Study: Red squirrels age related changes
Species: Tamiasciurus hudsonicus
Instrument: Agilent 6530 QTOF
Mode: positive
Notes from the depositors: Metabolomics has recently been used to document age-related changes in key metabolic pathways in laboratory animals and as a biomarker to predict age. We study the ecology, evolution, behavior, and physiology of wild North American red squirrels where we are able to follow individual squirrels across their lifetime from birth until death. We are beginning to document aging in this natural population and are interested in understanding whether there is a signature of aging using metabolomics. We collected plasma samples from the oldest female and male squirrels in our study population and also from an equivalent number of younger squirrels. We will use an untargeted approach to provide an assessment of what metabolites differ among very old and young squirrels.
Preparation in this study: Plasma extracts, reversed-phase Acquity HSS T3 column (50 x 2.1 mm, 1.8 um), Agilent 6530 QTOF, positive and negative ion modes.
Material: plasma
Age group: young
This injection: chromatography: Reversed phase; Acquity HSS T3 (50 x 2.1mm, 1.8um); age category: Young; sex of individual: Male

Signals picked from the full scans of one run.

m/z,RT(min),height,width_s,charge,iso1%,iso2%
501.290,22.05,7.6e3,3,-,-,-
258.623,22.05,5.0e3,4,-,-,-
530.292,22.05,4.9e3,3,2,58,-
300.632,22.05,4.9e3,5,2,36,-
563.313,22.05,4.8e3,3,2,53,-
361.237,22.05,4.2e3,4,-,-,-
985.622,22.05,4.0e3,3,1,64,-
290.136,22.05,3.4e3,8,2,49,-
590.322,22.06,8.9e3,4,1,36,13
454.330,22.06,6.9e3,4,-,-,-
261.140,22.06,4.5e3,5,-,-,-
284.207,22.06,3.3e3,3,-,-,-
385.288,22.06,1.5e4,5,1,25,-
524.279,22.06,1.0e4,3,1,35,-
541.309,22.06,5.2e3,3,-,-,-
270.624,22.06,4.3e3,4,2,41,-
527.304,22.07,4.2e3,3,-,-,-
84.960,22.08,1.9e4,5,-,-,-
143.959,22.08,1.5e4,5,-,-,-
184.985,22.08,1.3e4,5,1,7,36
140.994,22.08,5.1e3,5,-,-,-
307.230,22.08,4.6e3,4,-,-,-
305.244,22.08,3.9e3,3,-,-,-
461.295,22.08,3.7e3,3,-,-,-
409.301,22.08,3.4e3,3,-,-,-
275.162,22.09,2.2e4,2,-,-,-
424.362,22.09,1.0e4,5,-,-,-
493.316,22.09,7.3e3,3,-,-,-
141.959,22.09,7.1e3,5,-,-,-
145.954,22.09,6.9e3,5,-,-,-
99.969,22.09,5.7e3,5,-,-,-
331.226,22.09,5.1e3,3,-,-,-
457.297,22.09,4.9e3,4,-,-,-
431.303,22.09,4.7e3,3,-,-,-
315.254,22.09,4.4e3,2,-,-,-
489.320,22.09,4.1e3,4,1,41,93
435.304,22.09,3.3e3,4,-,-,-
556.336,22.09,3.3e3,3,-,-,-
468.390,22.10,1.7e4,3,1,32,-
299.257,22.10,1.4e4,2,1,29,-
